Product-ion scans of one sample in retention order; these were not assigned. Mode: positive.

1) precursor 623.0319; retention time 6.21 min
289.9306=6
331.9436=12
351.9502=9
393.9627=19
413.9705=13
415.9658=15
455.9818=16
457.9787=6
475.9897=20
477.9854=36
540.0036=85
541.0077=10
558.0153=26
623.0316=100

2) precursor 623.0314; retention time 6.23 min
289.9293=6
331.9437=11
351.9514=6
393.9648=19
413.9694=12
415.9660=13
455.9826=17
457.9803=5
475.9890=17
477.9860=36
540.0036=84
541.0076=9
558.0142=27
623.0317=100

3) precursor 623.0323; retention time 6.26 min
289.9301=6
290.9159=5
331.9439=10
351.9500=9
393.9640=20
413.9687=14
415.9649=11
455.9822=16
475.9904=19
477.9848=35
540.0030=86
541.0042=9
558.0141=31
623.0317=100

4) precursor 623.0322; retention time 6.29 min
289.9294=5
331.9428=11
351.9508=7
393.9630=15
413.9699=10
415.9656=9
455.9818=19
457.9802=5
475.9901=19
477.9861=27
540.0045=80
541.0060=8
558.0148=26
623.0317=100

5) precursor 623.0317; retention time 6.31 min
289.9282=6
331.9434=10
351.9500=7
393.9633=19
413.9687=13
415.9657=13
455.9819=16
457.9786=6
475.9886=20
477.9850=36
540.0038=89
541.0070=9
558.0157=28
623.0312=100

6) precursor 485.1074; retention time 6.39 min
226.0616=5
352.1633=5
485.1083=100

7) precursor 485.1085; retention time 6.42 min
112.9614=3
128.9259=3
194.9164=4
485.1058=100

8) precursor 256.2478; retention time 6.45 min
71.0483=4
74.0269=4
76.8921=5
88.0415=14
102.0594=7
132.8984=4
172.1461=6
172.8888=3
240.0898=3
256.2481=100

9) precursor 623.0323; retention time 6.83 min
289.9296=5
331.9435=9
351.9503=8
393.9641=19
413.9697=10
415.9646=11
455.9824=19
457.9784=5
475.9904=17
477.9853=34
540.0034=86
541.0055=9
558.0153=29
623.0317=100

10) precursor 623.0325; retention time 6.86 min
289.9307=5
331.9448=10
351.9507=8
393.9630=19
395.9598=5
413.9697=13
415.9661=13
455.9811=17
475.9884=20
477.9851=30
540.0038=93
541.0076=11
558.0153=30
623.0319=100

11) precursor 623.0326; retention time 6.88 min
289.9300=8
331.9427=12
351.9496=8
393.9627=20
413.9697=14
415.9666=11
455.9820=20
457.9782=6
475.9895=20
477.9849=31
540.0041=90
541.0087=10
558.0151=27
623.0322=100

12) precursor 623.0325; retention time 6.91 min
289.9295=5
331.9432=11
351.9514=7
393.9626=20
413.9711=15
415.9651=12
455.9824=18
457.9768=7
475.9896=19
477.9850=32
540.0038=90
541.0071=10
558.0146=31
623.0321=100

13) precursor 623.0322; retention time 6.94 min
289.9310=5
331.9420=10
351.9487=7
393.9624=19
413.9693=12
415.9652=10
455.9837=15
457.9797=5
475.9901=18
477.9848=33
540.0034=85
541.0054=8
558.0135=27
623.0309=100

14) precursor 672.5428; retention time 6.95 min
104.0763=41
105.0764=7
128.9282=6
132.0739=11
264.9192=5
356.9872=5
460.8869=6
672.5457=100

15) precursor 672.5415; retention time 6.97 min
104.0752=13
132.0754=9
200.9364=6
226.9335=5
262.9180=6
311.0711=4
398.8792=4
672.5419=100

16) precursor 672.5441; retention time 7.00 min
104.0762=22
105.0796=6
132.0756=12
200.9348=5
244.8302=5
264.9124=5
336.9204=4
444.3269=4
672.5437=100

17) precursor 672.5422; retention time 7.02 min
104.0753=9
132.0747=7
200.9367=6
236.9054=6
672.5416=100

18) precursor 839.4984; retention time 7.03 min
158.9420=5
226.9326=9
278.9082=6
498.8611=8
583.2479=15
839.4957=100

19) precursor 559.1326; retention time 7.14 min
357.0620=4
559.1295=100

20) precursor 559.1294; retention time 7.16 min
216.9030=1
299.0447=1
357.0602=1
559.1296=100

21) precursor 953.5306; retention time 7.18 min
333.2312=1
334.2320=1
347.0882=1
405.1342=1
517.2762=2
677.3140=3
678.3226=1
679.3322=12
680.3388=6
681.3318=1
791.4703=2
792.4742=1
953.5302=100

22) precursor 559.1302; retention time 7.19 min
158.9391=2
184.8614=1
250.1587=1
308.8835=2
559.1295=100

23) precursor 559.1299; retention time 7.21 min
90.9437=4
128.9274=7
189.0281=5
216.9072=10
264.9062=5
301.1961=4
373.1978=4
559.1295=100

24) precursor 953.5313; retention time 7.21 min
405.1410=6
517.2779=5
679.3180=13
680.3326=5
953.5309=100

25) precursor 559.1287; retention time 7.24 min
184.8679=6
210.1684=4
216.9058=5
226.9303=6
284.8241=4
288.8433=4
294.8755=4
559.1301=100

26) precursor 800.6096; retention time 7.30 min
104.0759=10
178.0850=8
226.9364=6
800.6089=100

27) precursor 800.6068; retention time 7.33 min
104.0757=16
128.9242=4
132.0745=8
134.9727=5
158.9413=5
200.9315=5
226.9337=5
381.2979=6
800.6063=100

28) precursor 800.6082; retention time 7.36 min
104.0763=14
132.0744=5
134.9784=5
200.9304=4
378.9300=4
800.6068=100

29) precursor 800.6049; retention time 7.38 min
104.0758=30
132.0761=15
184.0536=4
185.0526=5
226.9362=5
304.9077=6
344.9729=5
652.9834=4
798.5961=4
800.6075=100

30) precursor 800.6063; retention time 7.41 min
104.0768=8
132.0744=19
394.8045=4
493.7700=4
800.6050=100

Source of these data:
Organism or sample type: Cyanobacteria
MS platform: maXis
Preparation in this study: Extracts and SPE fractions; UltiMate 3000 UPLC, Kinetex 1.7 um C18 column (50x2.1 mm), maXis Impact HD Q-TOF with ESI, Bruker.
Method: C18 reversed phase, ESI, maXis Q-TOF
Study: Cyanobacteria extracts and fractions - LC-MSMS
